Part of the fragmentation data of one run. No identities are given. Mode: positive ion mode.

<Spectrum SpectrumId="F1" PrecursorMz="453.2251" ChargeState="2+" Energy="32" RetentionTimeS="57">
<peak_mz>70.0650 84.0442 95.0602 102.0545 110.0711 112.0869 115.0860 130.0510 147.0771 175.1203 227.1135 274.0923 380.1907 389.1931 389.6948 430.7188 444.7139 453.2263 474.2330 662.3102</peak_mz>
<h>0.061 0.028 0.026 0.031 0.022 0.038 0.029 0.033 0.040 0.039 0.070 0.030 0.039 0.185 0.048 0.035 0.049 1.000 0.032 0.034</h>
</Spectrum>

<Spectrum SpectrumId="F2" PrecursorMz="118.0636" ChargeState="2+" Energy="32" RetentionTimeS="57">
<peak_mz>55.0546 72.0809</peak_mz>
<h>0.091 1.000</h>
</Spectrum>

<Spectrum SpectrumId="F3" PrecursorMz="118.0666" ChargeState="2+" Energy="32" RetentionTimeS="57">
<peak_mz>55.0545 72.0808</peak_mz>
<h>0.085 1.000</h>
</Spectrum>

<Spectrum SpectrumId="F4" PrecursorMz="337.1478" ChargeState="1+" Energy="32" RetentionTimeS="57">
<peak_mz>70.0650 110.0717 116.0703 151.0485 200.0378 202.8735 217.0634 218.8691 262.1162 319.1386 337.1483</peak_mz>
<h>0.017 0.012 0.018 0.046 0.013 0.014 0.064 0.024 0.388 0.016 1.000</h>
</Spectrum>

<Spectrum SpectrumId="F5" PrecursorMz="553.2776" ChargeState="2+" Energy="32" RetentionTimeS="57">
<peak_mz>84.0445 84.0808 101.0711 102.0550 110.0714 129.1024 130.0500 140.0701 147.0764 156.0772 159.0757 168.0683 170.0455 185.0916 186.1234 199.0724 200.1040 203.1028 217.0814 231.0979 234.1087 240.1354 360.1423 362.2059 419.2241 438.2346 544.2783 544.7774 547.2859 553.2783 559.2726 618.3236 687.3342 746.4204 872.4502 875.4609</peak_mz>
<h>0.053 0.146 0.035 0.035 0.022 0.397 0.072 0.057 0.110 0.030 0.032 0.047 0.022 0.029 0.073 0.025 0.030 0.161 0.032 0.135 0.106 0.097 0.025 0.019 0.055 0.067 0.032 0.042 0.023 1.000 0.023 0.056 0.018 0.032 0.023 0.025</h>
</Spectrum>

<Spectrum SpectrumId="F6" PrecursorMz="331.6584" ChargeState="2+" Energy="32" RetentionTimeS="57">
<peak_mz>56.0498 70.0654 74.0601 84.0446 101.0708 102.0549 110.0708 112.0877 115.0858 116.0707 130.0499 133.0623 140.0697 147.0769 158.9981 168.0659 175.1192 185.0924 195.0789 203.1023 209.0944 213.0872 231.0978 269.1248 272.1302 286.1519 292.1294 303.1784 304.1638 314.0832 322.6552 331.6617 415.2016 432.2212 433.2137 561.2639</peak_mz>
<h>0.205 0.183 1.000 0.732 0.107 0.253 0.131 0.109 0.105 0.081 0.150 0.087 0.282 0.249 0.127 0.174 0.237 0.154 0.082 0.756 0.082 0.126 0.276 0.155 0.086 0.215 0.082 0.162 0.254 0.116 0.119 0.234 0.100 0.878 0.200 0.412</h>
</Spectrum>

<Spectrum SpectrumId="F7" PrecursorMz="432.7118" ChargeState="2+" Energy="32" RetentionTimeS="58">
<peak_mz>60.0444 60.0556 70.0650 74.0598 84.0444 84.0805 102.0550 110.0717 112.0866 115.0861 116.0707 129.0667 129.1027 147.0761 152.0571 157.1072 158.0918 166.1137 167.0780 175.1193 195.0779 213.0876 227.1012 231.0977 241.0817 269.1249 287.1365 302.7759 304.1613 355.1584 389.2005 398.1674 415.1909 416.1821 423.7067 432.7122</peak_mz>
<h>0.066 0.036 0.173 0.053 0.120 0.032 0.124 0.060 0.124 0.066 0.152 0.058 0.044 0.069 0.032 0.028 0.184 0.070 0.032 0.564 0.076 0.078 0.031 0.078 0.047 0.050 0.031 0.044 0.262 0.028 0.033 0.057 0.136 0.063 0.059 1.000</h>
</Spectrum>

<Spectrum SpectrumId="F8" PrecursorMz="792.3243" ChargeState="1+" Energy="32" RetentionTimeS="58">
<peak_mz>66.8966 121.0284 126.0557 138.0552 167.0345 168.0669 186.0765 204.0856 222.0966 274.0916 292.1013 366.1431</peak_mz>
<h>0.126 0.211 0.367 0.427 0.225 0.195 0.204 0.851 0.448 1.000 0.444 0.143</h>
</Spectrum>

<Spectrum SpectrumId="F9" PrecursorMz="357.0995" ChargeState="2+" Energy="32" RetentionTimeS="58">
<peak_mz>72.0806 83.8309 84.0443 86.1300 103.0402 114.0668 117.8036 126.0554 129.7835 138.0558 158.9978 170.9957 202.5466 204.0867 211.5523 214.0694 219.0173 246.9619 261.0283 274.0917 279.0382 292.1019 318.0840 340.0004 348.0913 357.1046 362.0773</peak_mz>
<h>0.167 0.136 0.194 0.138 0.141 1.000 0.137 0.278 0.196 0.167 0.219 0.270 0.181 0.286 0.249 0.135 0.151 0.237 0.623 0.253 0.528 0.542 0.171 0.308 0.266 0.454 0.544</h>
</Spectrum>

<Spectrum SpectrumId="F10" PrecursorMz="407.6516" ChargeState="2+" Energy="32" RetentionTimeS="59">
<peak_mz>60.0813 85.0285 88.0392 110.0716 141.0659 145.0495 159.0766 187.0713 204.1231 205.1261 253.0928 628.2370</peak_mz>
<h>0.032 0.121 0.059 0.076 0.031 0.057 0.187 0.050 1.000 0.067 0.045 0.036</h>
</Spectrum>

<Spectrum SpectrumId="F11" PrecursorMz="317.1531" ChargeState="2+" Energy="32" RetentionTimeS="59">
<peak_mz>84.0444 84.0809 91.0544 102.0547 110.0715 119.0493 122.0713 129.1022 130.0503 136.0758 137.0786 148.0573 167.0928 178.0617 195.0875 266.1608 276.1544 308.6399 317.1541 323.1824 413.2194 435.1964 470.2350</peak_mz>
<h>0.058 0.098 0.082 0.090 0.155 0.109 0.037 0.134 0.032 1.000 0.065 0.040 0.107 0.072 0.192 0.032 0.112 0.078 0.413 0.034 0.044 0.038 0.108</h>
</Spectrum>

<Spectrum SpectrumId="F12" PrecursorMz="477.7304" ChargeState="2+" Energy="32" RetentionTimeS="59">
<peak_mz>83.0604 110.0714 111.0749 129.1022 136.0758 138.0663 156.0769 167.0928 195.0871 305.1355 319.1402 373.1958 387.1935 387.6933 396.1984 396.6982 468.7250 469.2217 477.7309 636.3204</peak_mz>
<h>0.033 1.000 0.037 0.064 0.037 0.036 0.038 0.049 0.138 0.040 0.082 0.084 0.172 0.063 0.113 0.031 0.058 0.050 0.897 0.045</h>
</Spectrum>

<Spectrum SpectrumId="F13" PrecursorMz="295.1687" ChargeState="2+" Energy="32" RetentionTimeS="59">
<peak_mz>55.0546 72.0809 84.0809 129.1024 143.1182 147.0767 171.1124 186.1239 192.0321 214.0177 234.1085 257.1620 259.0381 344.1928 419.2245 490.2617 491.2693</peak_mz>
<h>0.077 1.000 0.107 0.453 0.204 0.035 0.101 0.145 0.034 0.056 0.103 0.053 0.111 0.071 0.166 0.211 0.040</h>
</Spectrum>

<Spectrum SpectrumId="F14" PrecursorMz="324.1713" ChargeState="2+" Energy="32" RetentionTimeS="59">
<peak_mz>55.0545 72.0809 84.0446 84.0809 87.0553 102.0548 110.0720 112.0527 129.1024 147.0762 176.0818 186.1235 201.1234 217.0803 221.1035 229.1175 234.1082 249.0979 297.1571 304.1599 384.1870 402.2001 419.2239 420.2247 530.2558 548.2675 549.2710</peak_mz>
<h>0.078 1.000 0.062 0.120 0.030 0.077 0.072 0.033 0.477 0.047 0.035 0.133 0.233 0.037 0.120 0.104 0.115 0.102 0.036 0.038 0.047 0.045 0.245 0.036 0.059 0.139 0.042</h>
</Spectrum>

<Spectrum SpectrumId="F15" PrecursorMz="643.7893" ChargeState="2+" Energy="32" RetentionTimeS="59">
<peak_mz>110.0715 112.0869 129.1021 141.0667 159.0765 187.0724 234.1459 235.0840 244.0917 253.0934 268.1779 383.7059 436.2219 436.7259 491.2960 493.7381 514.3052 525.2172 533.7379 550.7562 551.2618 582.7572 586.2746 586.7731 591.2698 591.7678 602.3403 619.3507 629.3302 634.7878 635.2783 635.7811 643.7899 668.2296 734.3797 871.4417</peak_mz>
<h>0.218 0.022 0.076 0.019 0.108 0.043 0.024 0.015 0.015 0.063 0.017 0.018 0.096 0.032 0.018 0.024 0.019 0.022 0.017 0.027 0.019 0.021 0.048 0.022 0.065 0.030 0.015 0.065 0.025 0.055 0.090 0.027 1.000 0.023 0.066 0.046</h>
</Spectrum>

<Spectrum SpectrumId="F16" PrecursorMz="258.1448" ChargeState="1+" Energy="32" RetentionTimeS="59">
<peak_mz>83.0598 84.0445 84.0809 86.0961 101.0704 102.0547 104.1070 110.0712 112.0762 124.9999 129.0661 129.1022 130.0499 130.0857 147.0753 147.1131 170.0811 183.0767 184.0672 187.1085 222.1206 240.1360 241.1237 258.1411</peak_mz>
<h>0.030 0.281 0.610 0.070 0.034 0.063 1.000 0.073 0.097 0.121 0.061 0.336 0.108 0.099 0.047 0.045 0.102 0.052 0.112 0.090 0.036 0.095 0.161 0.672</h>
</Spectrum>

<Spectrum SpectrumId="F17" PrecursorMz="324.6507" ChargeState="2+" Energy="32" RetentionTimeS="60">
<peak_mz>55.0545 72.0809 73.0844 84.0446 84.0809 102.0552 110.0716 129.1023 147.0768 186.1239 201.1230 202.1266 221.1025 229.1190 234.1081 249.0986 384.1891 402.1992 419.2250 420.2312 530.2654 548.2656 549.2673</peak_mz>
<h>0.078 1.000 0.040 0.042 0.107 0.079 0.060 0.481 0.049 0.141 0.246 0.035 0.077 0.086 0.127 0.076 0.049 0.038 0.223 0.056 0.056 0.125 0.033</h>
</Spectrum>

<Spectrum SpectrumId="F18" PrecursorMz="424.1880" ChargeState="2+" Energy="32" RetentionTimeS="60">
<peak_mz>60.0445 61.2438 74.0604 74.0705 84.0449 84.0811 102.0554 105.0654 110.0712 129.1022 130.0488 159.0762 178.1379 195.0875 203.1046 215.4178 231.0999 312.1791 318.8246 350.6638 364.6869 415.1859 424.1908 597.1696</peak_mz>
<h>0.103 0.090 0.208 0.093 0.416 0.535 0.176 0.121 0.980 0.560 0.116 0.138 0.100 0.168 0.141 0.127 0.119 0.092 0.177 0.281 0.124 0.140 1.000 0.104</h>
</Spectrum>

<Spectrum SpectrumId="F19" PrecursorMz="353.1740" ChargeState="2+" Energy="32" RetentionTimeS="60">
<peak_mz>56.0499 74.0601 84.0445 84.0811 101.0706 102.0551 110.0710 129.1024 130.0506 140.0707 141.0665 147.0766 155.1182 159.0756 168.0655 185.0921 203.1028 204.1063 213.0865 218.1136 222.1231 231.0977 240.1336 311.1707 313.6394 329.1803 344.1685 346.2067 353.1733 440.2160 457.2425 458.2244 475.2518 476.2487 586.2767 604.2955</peak_mz>
<h>0.165 0.845 0.483 0.253 0.116 0.183 0.056 1.000 0.190 0.282 0.054 0.205 0.058 0.130 0.178 0.173 0.762 0.056 0.092 0.161 0.064 0.319 0.293 0.089 0.100 0.149 0.075 0.115 0.141 0.105 0.098 0.086 0.505 0.080 0.059 0.121</h>
</Spectrum>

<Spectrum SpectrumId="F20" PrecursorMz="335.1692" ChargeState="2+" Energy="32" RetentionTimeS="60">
<peak_mz>70.0651 72.0809 83.0601 84.0445 84.0808 102.0550 110.0714 111.0741 112.0866 114.0546 115.0867 129.1028 142.0977 148.0605 156.0770 157.0795 159.0768 167.0918 185.1031 195.0866 221.1036 239.1503 241.1296 249.0980 256.1760 267.1085 312.1665 312.6683 326.1639 326.6604 335.1705 357.2249 385.2195 486.2667 514.2601 532.2750</peak_mz>
<h>0.039 0.253 0.032 0.115 0.083 0.085 0.827 0.025 0.032 0.026 0.027 0.061 0.026 0.025 0.398 0.027 0.031 0.029 0.028 0.029 0.032 0.181 0.060 0.038 0.058 0.039 0.132 0.047 0.052 0.041 1.000 0.050 0.054 0.095 0.098 0.026</h>
</Spectrum>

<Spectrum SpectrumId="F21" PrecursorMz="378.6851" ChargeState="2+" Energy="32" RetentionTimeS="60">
<peak_mz>56.0498 74.0601 84.0444 101.0710 102.0550 130.0500 140.0706 141.0671 148.0605 158.0811 159.0765 168.0654 170.0446 185.0921 187.0717 203.1025 204.1056 213.0869 231.0975 232.1005 241.0817 259.0924 277.1024</peak_mz>
<h>0.037 0.254 0.210 0.128 0.162 0.112 0.345 0.044 0.240 0.048 0.061 0.194 0.049 0.157 0.033 1.000 0.077 0.055 0.927 0.085 0.078 0.144 0.038</h>
</Spectrum>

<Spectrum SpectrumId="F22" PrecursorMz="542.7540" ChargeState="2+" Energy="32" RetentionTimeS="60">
<peak_mz>83.0606 84.0445 84.0809 101.0712 102.0551 110.0715 129.0689 129.1023 167.0809 195.0776 212.1033 213.0860 218.1503 221.1031 225.0975 230.1138 240.0917 240.1397 241.0825 258.1059 368.1542 369.1410 433.2401 489.2258 489.7308 497.1994 498.7263 520.2503 525.2344 525.7346 533.7504 534.2448 534.7420 542.7556 570.3012 635.2342</peak_mz>
<h>0.049 0.371 0.300 0.225 0.065 0.449 0.076 0.542 0.068 0.101 0.119 0.063 0.152 0.065 0.060 0.060 0.122 0.047 0.128 0.084 0.056 0.079 0.055 0.089 0.060 0.051 0.058 0.126 0.098 0.086 0.541 1.000 0.338 0.596 0.047 0.047</h>
</Spectrum>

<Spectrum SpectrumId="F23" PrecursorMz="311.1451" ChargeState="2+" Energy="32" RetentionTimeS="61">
<peak_mz>60.0447 70.0652 74.0604 84.0445 84.0809 85.0283 102.0550 110.0713 112.0873 129.1022 130.0500 148.0610 185.0951 195.0781 203.1038 209.1020 213.0879 219.6148 227.1137 231.0990 241.0824 244.1395 275.1306 293.1349 302.1417 306.1421 306.6474 317.1962 327.1772 328.1656 333.8401 345.1869 370.8485 446.2328 474.2329 475.2361</peak_mz>
<h>0.157 0.067 0.069 1.000 0.281 0.054 0.401 0.197 0.072 0.238 0.433 0.424 0.080 0.053 0.071 0.091 0.055 0.072 0.386 0.066 0.186 0.251 0.082 0.066 0.057 0.109 0.056 0.075 0.070 0.054 0.091 0.109 0.081 0.186 0.257 0.063</h>
</Spectrum>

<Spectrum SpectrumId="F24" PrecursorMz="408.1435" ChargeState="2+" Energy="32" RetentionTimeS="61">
<peak_mz>60.1311 70.0293 84.0451 85.0286 88.0392 93.1452 99.0555 110.0715 114.0554 130.0508 141.0662 145.0507 147.0777 159.0766 160.0800 187.0723 204.1231 205.1263 253.0921 271.1060 302.8100 350.1137 368.1238 399.1662 483.1440 514.1901 610.8561 612.7707 628.2377 629.2275</peak_mz>
<h>0.034 0.042 0.087 0.112 0.245 0.033 0.096 0.497 0.056 0.038 0.167 0.054 0.045 1.000 0.052 0.257 0.731 0.481 0.218 0.046 0.055 0.063 0.070 0.068 0.063 0.086 0.040 0.045 0.087 0.187</h>
</Spectrum>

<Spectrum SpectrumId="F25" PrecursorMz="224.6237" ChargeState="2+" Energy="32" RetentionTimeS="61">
<peak_mz>55.0544 60.0445 70.0288 72.0808 84.0808 88.0393 99.0912 101.1078 110.0227 127.0867 129.1022 130.0863 142.0862 147.1128 152.0707 169.0968 170.0794 172.1027 186.0995 187.1078 188.1102 199.1083 207.0333 207.1044 208.0329 209.0329 210.0127 211.0063 216.1341 217.1172 227.0412 228.0221 229.0050 234.1449 235.1475 333.2091</peak_mz>
<h>0.044 0.051 0.047 0.387 0.425 0.230 0.051 0.056 0.037 0.265 0.574 0.248 0.174 0.339 0.188 0.081 0.046 0.048 0.075 0.857 0.071 0.056 0.139 0.171 0.216 0.102 0.064 0.038 0.136 0.045 1.000 0.156 0.135 0.630 0.057 0.041</h>
</Spectrum>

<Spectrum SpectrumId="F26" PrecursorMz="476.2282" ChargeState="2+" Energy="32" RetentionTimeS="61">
<peak_mz>70.0652 74.0597 84.0447 102.0551 112.0871 115.0869 116.0706 129.0661 129.1022 138.0556 143.0816 147.0766 157.0620 157.1093 158.0940 166.1146 171.0773 175.0717 175.1190 230.6355 231.0983 244.0930 314.1924 331.2213 389.1944 432.7139 433.2046 458.2302 461.2240 467.2300 467.7231 476.2293 572.2803 673.3294 760.3510 795.3397</peak_mz>
<h>0.059 0.015 0.030 0.068 0.051 0.026 0.025 0.043 0.018 0.012 0.013 0.086 0.031 0.011 0.020 0.023 0.015 0.042 0.112 0.027 0.011 0.013 0.011 0.026 0.020 0.018 0.013 0.014 0.010 0.050 0.030 1.000 0.017 0.019 0.013 0.011</h>
</Spectrum>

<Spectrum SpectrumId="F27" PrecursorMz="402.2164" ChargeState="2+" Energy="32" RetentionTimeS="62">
<peak_mz>70.0653 84.0445 84.0809 88.0393 99.0556 101.0712 102.0558 110.0717 111.0745 129.1025 141.0663 159.0766 160.0806 185.0919 187.0720 187.1089 204.1353 213.0850 222.1240 240.1338 253.0913 258.1509 355.1651 358.1104 375.8296 384.6978 389.8339 393.2111 393.7101 395.5114 451.2213 499.7231 508.2355 508.7364 509.2368 544.2570</peak_mz>
<h>0.081 0.216 0.601 0.374 0.150 0.125 0.109 0.624 0.124 1.000 0.160 0.635 0.148 0.285 0.134 0.163 0.118 0.079 0.098 0.254 0.118 0.091 0.087 0.092 0.092 0.106 0.152 0.720 0.327 0.091 0.090 0.094 0.137 0.391 0.112 0.083</h>
</Spectrum>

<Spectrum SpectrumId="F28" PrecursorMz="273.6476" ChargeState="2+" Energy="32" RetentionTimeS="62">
<peak_mz>72.0809 84.0806 129.1024 130.1059 157.0972 222.1247 239.1498 240.1330 262.1405 372.1875 373.1751 390.1963</peak_mz>
<h>0.243 0.064 1.000 0.042 0.090 0.031 0.113 0.121 0.033 0.102 0.132 0.055</h>
</Spectrum>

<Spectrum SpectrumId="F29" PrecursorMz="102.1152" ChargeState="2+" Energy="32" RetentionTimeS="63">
<peak_mz>56.0498 57.0338 57.0576 58.0654 60.0447 71.0731 72.0809 84.0445 84.0804 84.9598 85.0286 85.0888 87.0677 112.1123</peak_mz>
<h>0.143 0.045 0.095 0.140 1.000 0.314 0.180 0.066 0.072 0.160 0.317 0.182 0.160 0.120</h>
</Spectrum>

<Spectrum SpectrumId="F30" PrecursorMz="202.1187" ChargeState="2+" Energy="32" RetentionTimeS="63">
<peak_mz>56.0500 58.0656 70.0653 72.0809 74.0601 84.0445 84.0809 85.0288 101.0711 102.0550 112.0398 112.0760 116.0706 124.0760 129.9872 130.9821 137.5978 138.0926 140.0706 141.0665 142.0515 155.9623 156.0031 156.0674 156.1034 156.9502 156.9975 158.0855 159.0768 168.0657 173.9729 175.1193 183.1133 185.0939 185.9021 274.1882</peak_mz>
<h>0.074 0.045 0.057 0.208 0.150 0.541 0.047 0.059 0.211 0.160 0.044 0.062 0.134 0.053 0.046 0.094 0.046 0.091 0.536 0.044 0.050 0.125 0.090 0.049 0.085 0.061 0.213 0.052 0.045 0.157 1.000 0.633 0.300 0.097 0.066 0.269</h>
</Spectrum>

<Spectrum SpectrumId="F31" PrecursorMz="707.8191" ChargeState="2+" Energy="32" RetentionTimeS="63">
<peak_mz>110.0712 115.0861 129.1033 130.0505 147.0766 159.0760 175.1164 187.0714 225.1010 253.0958 268.1755 350.1122 362.2060 500.2506 500.7503 508.1763 518.2987 553.2004 557.7605 591.2692 606.2847 619.3546 634.7880 650.3026 650.8044 668.2440 690.3107 698.8139 699.3062 699.8060 707.8216 730.3651 747.4070 862.4296 863.4580 999.4954</peak_mz>
<h>0.142 0.012 0.045 0.015 0.022 0.051 0.013 0.024 0.012 0.046 0.014 0.013 0.012 0.076 0.023 0.011 0.015 0.011 0.019 0.020 0.012 0.030 0.018 0.028 0.017 0.017 0.020 0.043 0.062 0.015 1.000 0.015 0.040 0.046 0.011 0.015</h>
</Spectrum>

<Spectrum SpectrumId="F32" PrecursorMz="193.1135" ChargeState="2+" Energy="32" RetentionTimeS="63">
<peak_mz>56.9650 84.0443 84.9597 100.9911 102.9693 118.9636 119.0015 128.9860 129.0168 146.9584 146.9966 161.0026 164.9708 165.0073 174.9916 175.1191 183.0172</peak_mz>
<h>0.160 0.050 0.607 0.660 0.146 0.038 0.067 0.700 0.033 0.106 0.793 0.041 0.204 1.000 0.719 0.051 0.161</h>
</Spectrum>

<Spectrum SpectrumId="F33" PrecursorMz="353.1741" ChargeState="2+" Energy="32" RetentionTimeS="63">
<peak_mz>56.0499 74.0602 84.0445 84.0811 85.0286 101.0707 102.0549 110.0713 129.1022 130.0499 135.0020 140.0704 147.0770 155.1181 168.0655 185.0928 203.1026 213.0900 218.1124 222.1229 231.0976 240.1342 258.1466 280.9890 311.1674 313.6428 329.1826 346.2078 422.1954 440.2131 457.2448 458.2239 475.2484 476.2491 586.2782 604.2938</peak_mz>
<h>0.181 0.826 0.524 0.324 0.076 0.110 0.166 0.160 1.000 0.143 0.071 0.290 0.235 0.059 0.153 0.190 0.805 0.090 0.183 0.059 0.314 0.332 0.082 0.128 0.105 0.087 0.160 0.130 0.059 0.116 0.080 0.085 0.462 0.108 0.063 0.079</h>
</Spectrum>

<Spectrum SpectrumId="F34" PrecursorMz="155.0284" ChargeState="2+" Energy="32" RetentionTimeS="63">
<peak_mz>55.0181 56.9655 60.6611 64.9968 74.0020 83.0072 87.0099 89.0079 92.0123 96.0155 100.9915 101.0074 109.0390 110.0125 110.0730 110.9757 112.0386 119.0181 128.0242 128.9862 146.9966 165.0086 173.0129 191.0229 201.0072 202.0119 209.8134 219.0177</peak_mz>
<h>0.263 0.157 0.036 0.167 0.551 0.815 0.082 0.041 0.166 0.129 0.421 0.112 0.034 0.589 0.041 0.438 0.035 0.532 0.041 1.000 0.619 0.160 0.169 0.076 0.706 0.071 0.042 0.118</h>
</Spectrum>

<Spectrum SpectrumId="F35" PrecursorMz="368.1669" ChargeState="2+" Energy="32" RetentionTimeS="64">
<peak_mz>60.0447 70.0650 84.0445 87.0553 102.0548 112.0871 115.0501 116.0709 126.0549 138.0549 157.0610 158.0917 167.0456 168.0661 174.0882 175.1188 185.0565 186.0756 202.0821 204.0865 222.0970 258.6236 286.1562 293.1355 304.1612 315.6452 316.1399 350.6491 351.1468 359.1615 359.6554 415.1975 433.2014 534.2499 535.2532 631.2679</peak_mz>
<h>1.000 0.170 0.256 0.126 0.120 0.111 0.439 0.151 0.215 0.414 0.444 0.166 0.106 0.197 0.112 0.589 0.267 0.111 0.534 0.547 0.128 0.154 0.099 0.107 0.712 0.193 0.237 0.393 0.108 0.315 0.417 0.109 0.308 0.567 0.121 0.112</h>
</Spectrum>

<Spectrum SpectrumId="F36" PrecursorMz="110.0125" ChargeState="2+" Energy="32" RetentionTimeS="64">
<peak_mz>55.0182 55.1577 56.9650 67.0543 67.9822 68.0498 68.9971 82.0372 82.0539 82.0650 83.0069 83.0499 83.0603 93.0448 100.9908 128.9866 144.6018 146.9964 177.8068</peak_mz>
<h>0.137 0.062 0.394 0.116 0.081 0.140 0.190 0.086 0.119 0.737 0.126 0.126 1.000 0.574 0.223 0.481 0.065 0.247 0.066</h>
</Spectrum>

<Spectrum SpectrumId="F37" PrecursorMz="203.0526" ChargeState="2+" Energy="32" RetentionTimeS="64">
<peak_mz>56.0497 58.0655 74.0601 84.0445 85.0286 101.0710 102.0551 112.0396 112.0759 112.1122 114.0557 119.0818 124.0764 129.1388 140.0707 141.0658 142.0870 156.9975 158.0815 159.0768 167.0825 168.0656 185.0922 186.0767 203.0532</peak_mz>
<h>0.096 0.083 0.269 0.177 0.066 0.385 0.230 0.047 0.132 0.281 0.035 0.051 0.062 0.526 1.000 0.083 0.054 0.067 0.129 0.099 0.034 0.292 0.157 0.034 0.131</h>
</Spectrum>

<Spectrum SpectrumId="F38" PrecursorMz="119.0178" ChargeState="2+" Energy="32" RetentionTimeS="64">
<peak_mz>55.0183 56.0498 56.0572 56.9426 56.9651 72.0810 72.9373 73.0284 73.0844 74.0017 74.0601 74.9530 83.0070 84.0442 88.9327 90.9486 91.0544 92.0128 100.9324 100.9914 101.0236 101.1160 102.0551 104.9635 110.9757 128.9862 136.9530 146.9970 155.0042 165.0079</peak_mz>
<h>0.145 0.214 0.047 0.169 0.126 0.298 0.165 0.165 1.000 0.092 0.446 0.138 0.385 0.033 0.042 0.138 0.083 0.161 0.039 0.127 0.055 0.198 0.156 0.051 0.489 0.363 0.034 0.168 0.032 0.083</h>
</Spectrum>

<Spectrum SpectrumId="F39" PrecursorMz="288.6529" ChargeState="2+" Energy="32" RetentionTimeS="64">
<peak_mz>60.0446 70.0649 72.0809 84.0444 84.0809 101.0712 101.1078 102.0549 106.0488 129.1023 130.0500 147.0765 153.1034 154.0506 158.1082 171.1136 175.1205 187.1078 199.0713 199.1085 206.6131 209.0899 217.0819 226.1183 227.1044 234.1082 244.1294 245.1377 262.6214 271.1216 313.1517 331.1700 343.2007 412.2224 430.2323 447.2491</peak_mz>
<h>0.320 0.065 0.161 0.893 0.966 0.120 0.104 0.240 0.125 0.342 1.000 0.287 0.149 0.060 0.050 0.152 0.064 0.070 0.276 0.054 0.070 0.073 0.121 0.157 0.149 0.105 0.247 0.063 0.125 0.146 0.079 0.086 0.277 0.206 0.144 0.091</h>
</Spectrum>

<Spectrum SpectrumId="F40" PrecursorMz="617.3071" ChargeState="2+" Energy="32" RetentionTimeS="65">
<peak_mz>101.0709 102.0551 129.1023 130.0504 140.0705 147.0767 168.0744 184.1079 185.0913 186.1235 194.0929 195.0766 199.0712 200.1031 202.1177 212.1025 213.0863 217.0822 230.1134 234.1084 240.1367 324.1242 341.1466 419.2264 470.1862 491.7497 535.2698 535.7621 544.2715 599.2960 599.7838 600.2824 608.3052 608.7966 609.2896 617.3071</peak_mz>
<h>0.083 0.111 0.581 0.151 0.125 0.143 0.039 0.092 0.082 0.094 0.035 0.044 0.034 0.039 0.033 0.080 0.056 0.054 0.034 0.172 0.074 0.030 0.038 0.059 0.034 0.048 0.034 0.037 0.039 0.052 0.076 0.045 0.470 0.786 0.273 1.000</h>
</Spectrum>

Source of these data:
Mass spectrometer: Thermo Q Exactive HF-X Orbitrap
Run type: pooled QC
This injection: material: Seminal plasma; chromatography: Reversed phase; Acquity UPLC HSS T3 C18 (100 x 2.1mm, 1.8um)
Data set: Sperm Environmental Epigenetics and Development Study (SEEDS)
